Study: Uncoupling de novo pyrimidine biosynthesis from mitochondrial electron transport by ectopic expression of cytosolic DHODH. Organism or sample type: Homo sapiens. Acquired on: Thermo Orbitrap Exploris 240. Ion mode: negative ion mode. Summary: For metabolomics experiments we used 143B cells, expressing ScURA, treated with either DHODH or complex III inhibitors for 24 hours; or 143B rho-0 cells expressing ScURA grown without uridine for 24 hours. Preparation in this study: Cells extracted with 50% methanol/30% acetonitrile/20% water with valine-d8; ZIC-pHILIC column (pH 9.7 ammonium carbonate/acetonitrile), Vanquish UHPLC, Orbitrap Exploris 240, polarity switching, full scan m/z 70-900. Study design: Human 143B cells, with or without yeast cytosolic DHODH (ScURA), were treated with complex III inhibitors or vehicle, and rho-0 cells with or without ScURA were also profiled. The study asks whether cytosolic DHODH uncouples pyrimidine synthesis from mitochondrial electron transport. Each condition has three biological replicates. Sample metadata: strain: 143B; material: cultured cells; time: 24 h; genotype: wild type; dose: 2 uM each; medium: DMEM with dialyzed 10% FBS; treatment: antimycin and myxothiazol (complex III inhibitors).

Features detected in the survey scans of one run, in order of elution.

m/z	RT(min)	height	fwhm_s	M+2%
334.908	14.35	8.9e5	6	-
536.813	14.35	8.4e5	29	-
246.898	14.35	8.2e5	19	-
74.962	14.35	4.5e5	18	-
102.990	14.35	3.0e5	8	-
704.440	14.37	8.4e5	17	-
124.972	14.37	5.2e5	32	-
820.056	14.37	5.0e5	11	-
206.953	14.37	4.6e5	16	-
446.845	14.38	1.5e6	8	-
373.866	14.38	1.5e6	10	-
226.862	14.38	1.3e6	28	-
73.976	14.38	1.1e6	5	-
392.854	14.38	9.5e5	15	-
352.861	14.38	8.9e5	23	-
605.792	14.38	7.7e5	25	-
100.217	14.38	7.4e5	6	-
312.908	14.38	6.9e5	9	-
320.885	14.38	5.1e5	9	-
296.908	14.40	1.2e6	25	-
228.924	14.40	1.1e6	10	-
537.832	14.40	7.3e5	10	-
717.445	14.40	7.1e5	16	-
694.758	14.40	6.7e5	9	-
458.826	14.40	4.2e5	16	-
454.351	14.41	1.5e6	19	-
91.637	14.41	1.2e6	8	-
548.827	14.41	8.9e5	12	-
86.975	14.41	6.6e5	13	-
356.903	14.41	5.8e5	4	-
142.982	14.41	4.3e5	15	-
860.381	14.43	1.6e6	15	-
826.729	14.43	1.4e6	18	-
315.402	14.43	1.1e6	16	-
638.778	14.43	1.1e6	19	-
340.881	14.43	1.0e6	28	-
527.830	14.43	9.5e5	17	-
100.218	14.43	9.0e5	6	-
315.902	14.43	8.6e5	19	-
101.989	14.43	5.3e5	26	-
73.976	14.44	1.3e6	4	-
810.070	14.44	1.0e6	7	-
334.907	14.44	9.3e5	17	-
579.822	14.44	9.0e5	19	-
242.945	14.44	7.1e5	9	-
816.082	14.44	6.8e5	12	-
369.385	14.44	4.9e5	10	-
590.814	14.46	2.1e6	19	-
683.773	14.46	2.0e6	13	-
767.747	14.46	1.7e6	6	-
585.796	14.46	1.7e6	17	-
782.076	14.46	1.7e6	14	-
270.928	14.46	1.5e6	22	-
508.836	14.46	1.4e6	24	-
692.781	14.46	1.3e6	17	-
334.882	14.46	1.3e6	15	-
716.788	14.46	1.2e6	8	-
668.784	14.46	1.1e6	14	-
711.756	14.46	9.2e5	6	-
745.430	14.46	8.9e5	13	-
691.760	14.46	8.9e5	22	-
895.702	14.46	7.5e5	16	-
667.282	14.46	7.0e5	20	-
642.777	14.46	6.0e5	10	-
580.812	14.47	2.2e6	14	-
724.773	14.47	2.1e6	14	-
769.770	14.47	1.8e6	13	-
632.805	14.47	1.4e6	14	-
378.885	14.47	1.3e6	19	-
752.766	14.47	1.2e6	17	-
830.737	14.47	1.2e6	14	-
823.410	14.47	1.1e6	16	-
761.253	14.47	9.5e5	10	-
860.715	14.47	8.5e5	15	-
697.439	14.47	8.3e5	17	-
759.255	14.47	8.2e5	6	-
526.840	14.47	7.4e5	10	-
165.973	14.47	7.4e5	15	-
811.760	14.47	6.5e5	19	-
803.245	14.47	5.9e5	13	-
272.922	14.49	2.1e6	27	-
335.398	14.49	2.0e6	19	-
393.863	14.49	1.7e6	25	-
895.368	14.49	1.5e6	19	-
479.831	14.49	1.2e6	18	-
334.909	14.49	1.2e6	13	-
552.809	14.49	1.2e6	10	-
314.918	14.49	1.1e6	10	-
744.742	14.49	1.0e6	19	-
697.280	14.49	9.9e5	7	-
768.082	14.49	9.4e5	11	-
658.774	14.49	8.9e5	19	-
874.045	14.49	8.7e5	19	-
320.885	14.49	8.6e5	4	-
64.424	14.49	8.0e5	10	-
662.116	14.49	6.6e5	6	-
153.200	14.49	4.0e5	6	-
732.425	14.50	2.1e6	12	-
803.069	14.50	1.9e6	8	-
79.863	14.50	1.8e6	17	-
